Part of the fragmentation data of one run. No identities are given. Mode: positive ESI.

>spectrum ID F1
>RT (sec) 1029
616.6/500
468.2/500
467.8/500
454.5/500
454.1/999
453.6/500
428.6/500
427.1/500
//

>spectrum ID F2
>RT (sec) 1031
523.4/999
//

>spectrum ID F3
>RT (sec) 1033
770.9/999
604.3/999
481.2/999
//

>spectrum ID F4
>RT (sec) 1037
694.6/500
692.3/500
605.1/500
542.7/500
514.1/500
470.8/500
454.2/500
453.8/999
453.6/500
409.9/500
409.1/500
//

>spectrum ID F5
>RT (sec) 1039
701.6/999
628.9/999
423.9/999
//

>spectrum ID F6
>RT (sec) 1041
563.5/999
466.8/999
445.9/999
//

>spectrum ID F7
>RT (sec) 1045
491.0/250
468.6/250
454.1/500
453.7/999
438.6/250
422.8/500
//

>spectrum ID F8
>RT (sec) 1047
518.4/999
//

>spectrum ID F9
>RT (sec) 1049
467.1/999
//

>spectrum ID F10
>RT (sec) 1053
600.2/500
564.7/500
454.3/500
453.7/500
453.5/999
453.0/500
438.9/500
427.1/500
//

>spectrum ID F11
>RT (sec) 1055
590.4/500
464.3/999
//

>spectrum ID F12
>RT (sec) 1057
579.7/999
509.7/999
436.7/999
425.2/999
//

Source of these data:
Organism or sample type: Mus musculus
Instrument: ABI Sciex 4000 QTrap
Study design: Lipidomics of fibroblasts defective in peroxisome division factors (DLP1, NME3, Pex11β) compared with controls. Mouse embryonic fibroblasts from Drp1- and Pex11β-knockout mice are compared with wild type. Phospholipid composition was measured by targeted LC-MS/MS.
Material: cultured mouse embryonic fibroblasts
Method: reversed phase, PE detection
This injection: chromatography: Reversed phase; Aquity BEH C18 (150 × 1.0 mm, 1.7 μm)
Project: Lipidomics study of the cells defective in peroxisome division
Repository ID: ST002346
